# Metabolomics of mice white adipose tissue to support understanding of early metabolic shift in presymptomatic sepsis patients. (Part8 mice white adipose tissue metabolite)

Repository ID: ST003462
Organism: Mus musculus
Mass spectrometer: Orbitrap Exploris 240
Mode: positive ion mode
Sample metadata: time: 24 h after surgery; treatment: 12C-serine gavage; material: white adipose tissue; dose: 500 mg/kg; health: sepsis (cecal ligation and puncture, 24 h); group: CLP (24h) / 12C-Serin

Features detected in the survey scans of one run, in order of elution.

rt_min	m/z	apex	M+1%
5.26	177.102	6.4e4	-
5.26	264.159	5.6e4	-
5.27	131.070	1.1e5	-
5.29	165.031	3.0e5	6
5.30	224.122	1.1e5	-
5.30	152.057	1.1e5	-
5.30	240.144	1.1e5	-
5.30	149.081	8.5e4	-
5.33	122.096	1.1e5	-
5.35	307.065	4.7e5	-
5.35	255.207	1.5e5	-
5.35	323.039	9.0e4	-
5.37	290.160	1.2e5	-
5.38	250.144	3.0e5	14
5.38	220.146	1.5e5	-
5.39	98.175	6.2e5	-
5.39	239.175	7.0e4	-
5.39	81.148	7.0e4	-
5.39	150.055	5.2e4	-
5.40	276.108	1.8e5	14
5.40	101.060	1.4e5	-
5.40	97.169	1.0e5	-
5.42	199.108	8.0e4	-
5.44	69.045	4.4e5	-
5.45	114.066	7.1e4	-
5.45	88.112	6.7e4	-
5.45	278.889	6.0e4	-
5.46	144.138	2.3e5	-
5.46	136.062	1.2e5	-
5.46	100.112	1.2e5	-
5.48	138.128	2.2e5	11
5.49	252.109	3.8e5	-
5.50	239.149	2.6e5	-
5.50	256.175	1.8e5	-
5.51	170.160	1.3e5	-
5.51	149.961	1.2e5	-
5.51	405.004	7.9e4	-
5.52	823.344	5.9e5	-
5.52	175.134	5.9e5	-
5.52	558.341	5.6e5	-
5.52	687.333	4.5e5	33
5.52	611.761	4.4e5	-
5.52	801.361	4.1e5	-
5.52	138.093	4.0e5	-
5.52	600.771	3.4e5	-
5.52	973.484	3.2e5	-
5.52	792.873	3.1e5	-
5.52	628.233	3.0e5	-
5.52	109.092	2.9e5	-
5.52	595.288	2.9e5	-
5.52	446.182	2.6e5	-
5.52	773.393	2.6e5	-
5.52	129.128	2.3e5	-
5.52	709.817	2.0e5	-
5.52	400.178	1.9e5	-
5.52	423.166	1.8e5	-
5.52	385.213	1.6e5	-
5.52	291.064	1.6e5	-
5.52	108.086	1.5e5	-
5.52	113.087	1.5e5	-
5.52	447.189	1.5e5	-
5.52	674.238	1.4e5	-
5.52	258.089	1.4e5	-
5.52	795.876	1.4e5	-
5.52	98.099	1.0e5	-
5.52	82.071	9.5e4	-
5.52	305.080	9.0e4	-
5.52	112.081	9.0e4	-
5.52	183.058	8.8e4	-
5.52	537.130	8.4e4	-
5.52	218.100	8.1e4	-
5.52	212.092	7.8e4	-
5.52	815.355	7.4e4	-
5.52	278.057	6.2e4	-
5.52	148.973	6.0e4	-
5.52	130.032	5.3e4	-
5.53	698.325	3.3e5	-
5.53	745.428	2.8e5	-
5.53	195.112	2.7e5	-
5.53	172.124	2.3e5	-
5.53	136.081	2.0e5	-
5.53	315.064	1.9e5	-
5.53	110.098	1.7e5	-
5.53	273.054	1.6e5	-
5.53	155.097	1.5e5	-
5.53	272.066	1.4e5	-
5.53	627.734	1.3e5	-
5.53	437.162	1.0e5	-
5.53	868.339	7.6e4	-
5.53	114.055	6.6e4	-
5.53	81.064	6.1e4	-
5.53	71.086	5.8e4	-
5.53	204.089	5.3e4	-
5.54	225.196	2.0e5	-
5.54	296.043	1.0e5	-
5.54	406.012	6.1e4	-
5.55	265.079	1.6e5	-
5.56	209.102	5.6e5	-
5.56	100.076	2.5e5	-
5.56	231.084	1.6e5	-
